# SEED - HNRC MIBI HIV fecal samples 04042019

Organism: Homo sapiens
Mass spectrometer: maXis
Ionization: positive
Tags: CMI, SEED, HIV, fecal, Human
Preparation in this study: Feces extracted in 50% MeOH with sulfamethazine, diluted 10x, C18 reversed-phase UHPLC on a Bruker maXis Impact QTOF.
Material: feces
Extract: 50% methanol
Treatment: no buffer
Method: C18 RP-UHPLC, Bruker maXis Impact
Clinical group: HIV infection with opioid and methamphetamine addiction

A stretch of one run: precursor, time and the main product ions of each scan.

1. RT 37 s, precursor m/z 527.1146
mz,intensity
270.0298,100
152.0210,51
236.0443,35
280.0709,31
271.0335,11
272.0260,5
237.0454,4
281.0760,3
153.0231,3
278.0544,1
282.0667,1
238.0437,1
130.0377,1
140.9964,1
219.0181,1

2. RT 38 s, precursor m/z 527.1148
mz,intensity
270.0295,100
152.0208,64
280.0705,38
236.0450,37
271.0324,11
281.0748,6
272.0272,6
237.0513,5
153.0279,3
268.1166,2
140.9933,2
151.9923,2
226.0882,1
70.0683,1
525.1823,1
416.1735,1

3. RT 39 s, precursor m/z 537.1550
mz,intensity
236.0444,100
280.0705,88
281.0727,14
237.0471,12
282.0684,4
278.0536,3
238.0410,3
261.0229,3
219.0181,2
279.1281,1
254.0547,1

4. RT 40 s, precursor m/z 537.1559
mz,intensity
236.0434,100
280.0712,94
281.0728,13
237.0486,9
278.0549,9
238.0395,8
195.0235,4
261.0235,4
389.1687,4

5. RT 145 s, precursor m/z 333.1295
mz,intensity
194.0285,100
131.9914,56
150.0021,37
116.0151,12
92.9815,11
196.0241,8
195.0312,7
118.0308,6
84.0788,6
152.0017,5
147.0430,5
228.0690,5
331.1744,5
120.0774,4
61.0090,4

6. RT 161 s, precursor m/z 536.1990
mz,intensity
365.1267,100
153.0349,76
198.0193,40
168.1101,29
321.1002,25
366.1299,22
150.1006,16
125.0031,14
199.0215,12
154.0397,11
447.1197,10
365.0704,10
491.1382,8
347.1194,8
162.0644,7
397.1059,7
169.1143,6
342.0726,6
134.0584,6
155.0369,5
534.2059,5
136.0776,5
249.0910,5

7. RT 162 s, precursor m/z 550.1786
mz,intensity
170.0618,100
95.0474,23
110.0598,22
198.0206,22
224.0464,19
215.1206,19
125.0041,15
171.0644,12
136.0731,9
134.0577,8
172.0635,8
168.0443,8
153.0355,7
199.0234,7
88.0204,6
423.0796,4
156.0751,4
291.0863,4
180.0442,4
379.1016,3
306.0866,3
294.0528,3
162.0640,3

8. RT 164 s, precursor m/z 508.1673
mz,intensity
170.0612,100
156.0093,35
110.0584,20
95.0471,20
125.0032,15
215.1200,10
171.0628,9
224.0466,8
168.0462,5
108.0431,5
172.0565,4
158.0052,3
136.0732,3
138.0908,3
153.0353,3
127.0183,3
157.0094,3
180.0756,3
88.0204,2
463.1102,2
120.0787,2
252.0459,2
111.0627,2
306.0867,2
116.0684,2
110.0941,2
126.0069,2
216.1201,2

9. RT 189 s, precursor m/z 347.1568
mz,intensity
175.0373,100
147.0428,24
123.0438,20
176.0396,18
149.0594,16
235.0571,15
347.1558,13
165.0537,10
215.0714,9
132.0800,8
164.0756,8
197.0995,8
86.0939,7
211.0740,7
181.0637,7
217.0423,7
180.0995,7
218.0890,6
131.0473,6
161.0748,6
280.1949,6
204.0623,5
254.0589,5

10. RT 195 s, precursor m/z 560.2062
mz,intensity
403.0945,100
404.1019,16
385.0888,13
156.0094,6
383.1746,5
126.0882,5
405.0861,5
180.1052,5
558.1577,5
241.0642,4
558.2560,4
245.1304,4
383.1093,4
386.0825,4
84.0811,4
173.0725,4
262.1021,4
543.1865,4
244.0932,3
86.0940,3
199.1771,3
176.0392,3

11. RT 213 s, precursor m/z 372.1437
mz,intensity
372.1431,100
326.1375,78
312.1231,38
327.1416,27
313.1290,17
343.1181,10
325.1274,8
356.1137,7
178.0828,6
229.0934,4
244.1022,4
344.1214,3
328.1454,3
183.0848,3
230.1059,3
180.1016,3
298.1068,3
218.0802,2
156.0800,2
314.1254,2
357.1177,2
170.0600,2
202.0827,2
110.0704,2
136.0765,2
200.0645,2
255.0986,2
311.1133,2

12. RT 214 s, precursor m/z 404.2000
mz,intensity
404.1993,100
156.0078,15
108.0420,14
180.0999,14
314.1454,10
242.1240,9
110.0711,9
401.6883,8
126.0886,8
194.1061,8
125.0706,6
92.0471,6
375.1887,6
331.1274,6
379.1955,6
253.0756,6
402.2041,6
292.1089,6
243.1376,6
356.1582,6
137.0590,5
148.0724,5
329.1317,5
332.1499,5

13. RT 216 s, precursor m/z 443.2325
mz,intensity
180.1000,100
443.2358,80
141.0630,42
168.0985,34
181.1017,20
126.0885,18
349.1839,17
108.0777,16
361.1841,13
315.1326,13
314.1281,12
214.1147,10
305.1568,10
437.2263,10
150.0897,10
150.0561,9
397.1324,9
246.1082,9
189.0572,9
405.2074,9
317.1541,9
355.1654,9
136.0753,8
322.2087,8
139.0368,8
441.2690,8

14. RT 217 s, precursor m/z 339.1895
mz,intensity
164.0692,100
136.0742,49
182.0793,23
165.0711,13
180.0985,9
137.0623,5
83.0842,4
120.0783,4
144.0973,4
295.1400,4
123.0379,4
164.0431,3

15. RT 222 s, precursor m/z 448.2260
mz,intensity
180.0995,100
145.1318,30
448.2283,18
126.0894,10
181.1027,8
166.0837,8
168.0977,7
128.1034,6
110.0693,5
120.0779,5
175.0842,5
180.0476,5
158.0571,5
344.1483,5
365.1254,5
116.0681,4
430.1583,4
446.1358,4
163.0339,4
302.1152,4
445.1425,4
218.1138,4
133.0619,4
286.1166,4
420.2324,4
400.1612,4
446.2477,4
133.0835,4

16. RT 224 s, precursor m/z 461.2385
mz,intensity
180.0997,100
384.1676,18
181.1030,12
157.0587,10
383.1597,9
363.1336,4
126.0891,4
385.1712,3
139.0486,3
336.2235,3
367.1659,2
168.1004,2
416.1579,2
138.0898,1
305.1824,1
182.1041,1
97.0378,1
318.2158,1

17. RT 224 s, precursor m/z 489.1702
mz,intensity
489.1693,100
367.1656,96
368.1707,70
360.1258,36
347.1353,18
369.1783,15
361.1287,13
180.0998,10
342.1332,9
376.1244,9
443.1683,7
315.1458,6
348.1372,5
400.1654,5
377.1290,4
316.1446,4
362.1328,4
343.1371,4
168.0991,3
314.1368,3
401.1690,3
444.1689,3
487.2235,3
225.1198,3
427.1729,3
126.0923,3
133.0835,2
259.1032,2

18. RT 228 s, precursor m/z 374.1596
mz,intensity
374.1597,100
328.1541,67
329.1572,18
231.1112,9
185.1059,8
202.0843,5
158.0943,3
214.0848,3
330.1644,2
134.0944,2
210.1007,2
314.1385,2
186.1091,2
168.0784,1
311.1283,1
172.0975,1
232.1137,1
163.0741,1
135.0779,1
256.1067,1
195.0632,1
119.0828,1
157.0855,1
201.0445,1
144.0531,1
313.1327,1
169.0845,1
170.0850,1

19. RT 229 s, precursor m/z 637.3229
mz,intensity
344.1712,100
637.3223,41
343.1637,35
345.1743,20
469.2555,18
512.2379,12
470.2591,7
513.2420,4
346.1761,2
468.2483,2
510.2238,2
271.1418,1
329.1478,1
471.2641,1

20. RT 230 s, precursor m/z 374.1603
mz,intensity
374.1592,100
328.1547,75
329.1605,18
231.1099,9
185.1042,7
158.0948,5
210.1009,3
202.0828,3
170.0611,3
311.1283,3
314.1404,3
186.1072,2
180.0985,2
214.0854,2
168.0823,2
134.0947,2
330.1610,2
176.0812,2
297.1653,2
195.0640,2
232.1144,2
212.0697,2
105.0677,1
144.0510,1
215.0815,1
144.0796,1
137.0546,1
315.1404,1

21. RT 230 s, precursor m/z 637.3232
mz,intensity
344.1714,100
343.1642,36
633.8398,32
637.3224,29
634.3431,29
345.1737,21
469.2590,15
510.2252,14
512.2369,13
634.8433,12
511.2235,6
180.0997,5
635.3049,5
343.1263,4
513.2406,4
470.2600,4
468.2447,2
346.1790,2
166.0837,2
329.1522,2
303.1699,2
633.3324,1
156.0116,1
271.1435,1
120.0787,1
133.0887,1
410.2359,1
263.1109,1

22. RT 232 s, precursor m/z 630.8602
mz,intensity
180.1004,100
89.0576,72
133.0837,69
481.2598,67
437.2339,54
393.2138,53
177.1092,38
181.1079,28
111.0415,26
167.0784,24
331.1699,24
134.0900,23
155.0665,21
163.0384,20
81.0323,19
137.0580,19
293.1042,18
349.1836,18
183.1139,17
278.1094,17
305.1568,17
116.0669,17
628.3023,17
173.0745,17
199.0935,16
375.2020,16
168.0998,16
125.0590,16

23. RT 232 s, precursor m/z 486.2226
mz,intensity
359.1938,100
484.2934,52
345.1418,50
349.1378,39
182.0790,32
168.0632,30
138.0889,26
360.2017,21
180.0993,17
289.1165,17
156.0757,16
328.1639,10
350.1414,9
108.0423,8
110.0703,8
304.1196,7
164.0689,7
438.2984,7
268.0927,6
126.0914,6
360.1644,6
346.1469,6
139.0920,6
244.1014,6
331.1222,6
169.0659,6
286.1012,6
272.0970,6

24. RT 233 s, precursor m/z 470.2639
mz,intensity
345.1799,100
470.2639,43
346.1819,25
180.0993,14
166.0838,14
344.1709,11
285.1588,10
126.0901,8
156.0737,8
110.0688,6
83.0843,5
468.3037,4
178.0831,4
303.1642,3
167.0875,3
124.0737,3
286.1635,3
347.1849,2
152.0710,2
272.1505,2
271.1418,2
181.1004,2
176.0676,2
327.1660,1
179.0868,1
97.1000,1
343.1622,1
194.0791,1

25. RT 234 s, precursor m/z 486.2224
mz,intensity
484.3005,100
156.0740,50
110.0689,36
345.1453,35
180.0977,24
438.2991,20
359.1925,20
138.0875,15
168.0636,14
182.0792,13
349.1388,10
484.2471,10
346.1460,9
360.1902,8
147.1164,8
439.2967,8
331.1301,7
377.1408,7
166.0832,7
340.1158,7
193.1197,7
289.1164,7
151.0928,7
329.1697,6
359.1216,6
466.2964,6
195.0600,6
211.1262,6

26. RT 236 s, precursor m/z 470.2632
mz,intensity
345.1782,100
470.2634,65
346.1833,19
468.3033,19
301.1515,18
126.0892,16
180.1021,15
166.0840,12
344.1756,11
156.0746,9
110.0708,7
422.2961,6
347.1794,5
302.1547,4
168.0992,4
165.1001,3
83.0851,3
167.0892,3
285.1549,3
327.1615,3
181.1010,3
286.1619,3
127.0365,3
240.0967,3
303.1631,3
424.3138,3
193.0496,3
84.0816,3

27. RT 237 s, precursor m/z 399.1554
mz,intensity
381.1440,100
382.1462,29
183.0895,22
210.0996,22
197.0721,10
238.0930,9
171.0894,7
353.1461,6
383.1486,6
198.0993,6
193.0704,6
336.1227,5
180.1004,5
144.0518,4
211.0881,4
182.0772,4
399.1528,4
273.1626,4
221.0674,4
240.1032,3
366.1244,3
239.0996,3
184.0946,3
84.0766,3
181.1069,3
256.1379,3
235.0954,2
324.1182,2

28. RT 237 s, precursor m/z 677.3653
mz,intensity
677.3635,100
180.1000,67
133.0842,61
89.0586,30
303.1692,26
177.1105,14
181.1029,13
419.2326,11
675.3324,10
126.0899,9
87.0412,9
674.8594,9
375.1983,9
481.2632,7
166.0878,7
412.1115,7
120.0785,6
243.1228,6
362.0994,6
293.1818,5
113.0567,5
393.2073,5
320.0601,5
525.2952,5

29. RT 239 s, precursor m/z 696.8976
mz,intensity
180.0992,100
133.0831,95
89.0585,90
177.1075,65
437.2347,29
694.3814,24
695.3893,22
695.3235,22
151.0931,22
136.0752,20
331.1718,20
694.3289,20
111.0406,20
221.1380,19
419.2264,19
137.0565,18
694.2100,17
155.0675,17
243.1246,17
185.0862,17
305.1590,16
129.0987,15
593.3223,15
375.2016,15
569.3128,14
261.1288,14
445.2229,14
110.0671,14

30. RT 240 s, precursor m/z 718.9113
mz,intensity
133.0842,100
180.0999,69
89.0575,60
177.1091,46
525.2839,44
473.2147,44
481.2626,43
437.2370,42
569.3057,28
393.2114,28
474.2216,26
243.1162,24
261.1238,23
419.2332,23
482.2619,21
591.3085,21
87.0419,20
472.2202,19
599.3006,19
159.0883,19
303.1648,19
137.0579,18
558.2111,18
375.1916,18
301.1556,17
349.1852,17
306.1597,17
331.1754,16

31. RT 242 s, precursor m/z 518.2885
mz,intensity
398.3411,100
518.2903,58
399.3439,32
180.0989,5
400.3460,4
500.2737,3
501.2750,1
393.2053,1
375.1871,1
166.0824,1
481.2612,1
391.1811,1

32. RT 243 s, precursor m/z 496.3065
mz,intensity
398.3405,100
184.0716,35
399.3432,31
494.2228,11
202.0816,7
180.1002,6
104.1054,3
369.1406,3
325.1523,3
89.0576,2
186.0724,2
168.1028,2
86.0954,2
185.0720,2
477.1415,2
416.3474,2
400.3459,2
496.3061,2
146.0564,2
124.9964,2
133.0855,1
126.0878,1
188.0658,1
315.1672,1
379.1017,1
328.0818,1
481.2624,1
166.0850,1

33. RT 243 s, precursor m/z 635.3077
mz,intensity
510.2238,100
511.2245,35
635.3064,33
343.1284,23
512.2299,7
180.1010,6
344.1278,5
344.1652,2
345.1413,2
450.1914,2
301.1503,2
229.1162,2
359.1202,1
492.1996,1
633.2559,1
303.1719,1
551.2526,1
562.2498,1
116.0703,1
156.0071,1
513.2219,1
293.1873,1
194.1078,1

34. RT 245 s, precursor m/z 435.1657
mz,intensity
247.0499,100
249.0473,28
248.0537,16
215.0243,5
197.0578,4
250.0511,4
187.0294,2
217.0210,1
180.0997,1
152.0606,1

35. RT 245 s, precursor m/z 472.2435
mz,intensity
180.1000,100
345.1421,29
168.1009,13
181.1020,13
347.1629,9
303.1701,8
246.0741,7
126.0892,6
138.0920,6
156.0774,6
470.3010,6
142.9353,5
349.0987,5
162.0929,5
84.0799,5
344.1220,4
344.1986,4
346.1457,4
469.3144,4
287.1411,4
254.1530,4
348.1573,4
341.1507,4
228.1321,4

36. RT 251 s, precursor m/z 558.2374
mz,intensity
180.0995,100
303.1682,22
181.1032,11
124.0738,7
304.1723,5
156.0095,2
301.1552,1
179.0958,1

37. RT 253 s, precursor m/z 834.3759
mz,intensity
180.0998,100
530.1938,19
305.1835,12
181.1036,11
531.1981,6
303.1682,3
532.1953,2
306.1865,2
126.0890,1
405.1125,1

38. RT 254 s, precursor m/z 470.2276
mz,intensity
345.1431,100
346.1467,22
342.1324,10
427.1311,7
180.0989,6
347.1472,4
317.1484,3
327.1312,3
360.1447,2
343.1379,2
428.1357,2
166.0467,2
111.9845,1
281.1273,1
266.1171,1
138.0512,1
285.1263,1
314.1383,1
470.2242,1

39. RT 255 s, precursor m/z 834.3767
mz,intensity
180.0998,100
530.1951,20
181.1032,12
305.1838,11
531.1978,6
306.1867,2
532.1973,2

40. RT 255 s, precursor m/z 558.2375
mz,intensity
180.0998,100
303.1685,15
431.1354,14
156.0094,13
181.1016,12
259.1067,10
304.1709,8
324.1700,6
389.1266,5
124.0733,5
275.1251,4
260.1087,4
367.1602,4
274.1142,4
415.1446,3
241.0974,3
433.1458,3
432.1403,3
168.1011,3
301.1495,3
391.1445,2
108.0447,2
199.0819,2
86.0944,2
126.0879,2
276.1300,2
157.0120,2
138.0882,2

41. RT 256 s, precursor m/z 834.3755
mz,intensity
180.0998,100
530.1948,17
181.1027,12
305.1836,10
531.1978,5
306.1862,2
126.0893,2
532.1978,2

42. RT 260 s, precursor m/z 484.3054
mz,intensity
484.3047,100
466.2940,46
467.2962,17
448.2841,17
449.2904,5
180.1022,4
161.1334,3
147.1145,2
168.1001,2
359.1553,2
361.1453,2
430.2821,2
468.2980,2
345.1811,2
470.2650,2
331.1584,2
150.0926,1
246.1141,1
333.1451,1
209.1228,1
300.1717,1
190.0851,1
200.1040,1
439.1669,1
395.2311,1
425.1740,1
84.0814,1
108.0825,1

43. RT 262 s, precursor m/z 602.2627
mz,intensity
180.1001,100
301.1566,19
303.1686,15
474.1339,7
482.2298,3
126.0878,3
181.1037,3
302.1584,3
315.1308,3
164.0669,2
259.1040,2
299.1303,2
93.0681,2
436.2203,2
344.1729,2
358.1438,2
600.2138,2
203.0804,2
275.1749,2
166.0846,2
313.1176,2
347.1595,2
137.0583,2

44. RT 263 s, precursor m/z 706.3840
mz,intensity
706.3826,100
581.2954,17
180.0994,10
582.3010,7
439.1868,5
456.2122,3
303.1667,3
289.1143,3
383.1616,2
343.1606,2
690.3926,2
418.2215,1
583.2929,1
565.2784,1
602.0305,1
457.2140,1
593.3307,1
704.3701,1
508.2616,1
564.2817,1
319.1374,1
405.1484,1
311.1636,1
277.1117,1

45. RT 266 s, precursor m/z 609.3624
mz,intensity
484.2793,100
180.0995,74
609.3647,72
359.1946,52
485.2834,32
303.1682,30
360.1993,14
181.1026,10
304.1716,6
486.2816,6
166.0845,5
124.0729,4
358.1887,4
482.2289,4
126.0900,4
182.0786,4
317.1488,3
347.1602,3
164.0682,3
319.1632,2
194.1175,2
361.1972,2
301.1497,1
315.1332,1
287.1408,1
317.1903,1
122.0571,1
483.2377,1

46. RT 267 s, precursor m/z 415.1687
mz,intensity
360.1264,100
367.1644,82
368.1720,64
415.1685,64
361.1302,26
347.1360,24
369.1735,12
315.1466,7
362.1283,7
316.1513,6
348.1401,5
180.1004,4
375.1518,4
400.1584,3
168.1014,3
224.1147,3
166.0807,2
314.1374,2
360.0593,2
345.1787,2
351.1437,2
225.1250,2
317.1606,2
354.1502,2
363.0767,2
342.1616,2
133.0994,2
251.1226,2

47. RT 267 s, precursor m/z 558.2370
mz,intensity
156.0095,100
301.1524,93
261.1207,40
391.1407,30
260.1148,27
201.0993,24
433.1508,21
180.0993,19
415.1401,18
302.1551,17
162.1107,14
369.1761,13
326.1865,13
201.0457,13
558.2401,12
108.0427,11
259.1026,10
368.1929,9
126.0874,9
277.1385,9
159.0910,9
416.1338,9
259.1288,8
243.1099,8
157.0121,8
370.1816,8
218.1027,7
225.1003,7

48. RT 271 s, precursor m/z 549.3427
mz,intensity
549.3430,100
424.2586,95
301.1895,78
426.2740,73
425.2624,31
427.2766,22
300.1812,21
302.1926,17
299.1736,14
166.0845,4
428.2794,4
126.0888,3
180.0996,3
136.1093,2
303.1739,2
303.1931,2
257.1633,2
547.3259,2
124.0739,2
150.0886,2
122.0953,1
283.1780,1

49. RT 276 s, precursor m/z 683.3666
mz,intensity
266.1007,100
194.1152,34
303.1685,33
319.2002,20
391.1820,16
204.0995,16
267.1043,15
268.1148,10
192.0994,10
220.0968,9
250.1089,9
293.1843,8
304.1743,8
595.3463,7
180.1015,5
345.1780,5
248.0877,5
470.2642,5
126.0891,5
195.1181,4
329.1807,4
333.1807,4
320.2022,4
392.1921,3
168.1007,3
176.1048,3
205.1024,2
222.1090,2

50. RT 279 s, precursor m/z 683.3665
mz,intensity
266.1005,100
194.1155,44
319.1997,23
391.1863,21
303.1682,17
267.1030,15
204.0995,11
293.1840,8
220.0931,7
353.2305,7
392.1866,7
320.2001,5
180.0994,5
595.3450,5
304.1713,5
126.0896,4
176.1061,4
345.1761,3
192.0981,3
195.1151,3
268.1132,3
168.1006,3
248.0908,2
470.2666,2
354.2314,2
301.1500,2
178.0858,2
329.1830,2

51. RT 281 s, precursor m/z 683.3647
mz,intensity
266.0997,100
194.1153,43
319.2005,34
303.1673,27
391.1838,20
204.1001,19
267.1022,17
220.0947,12
180.0991,12
126.0900,7
293.1888,6
595.3458,6
381.1873,5
393.1974,5
329.1868,4
168.0978,4
195.1170,4
392.1872,4
683.3602,4
258.1456,4
304.1674,4
470.2606,4
375.1863,4
268.1076,4
301.1541,4
320.2067,4
178.0849,3
563.3051,3
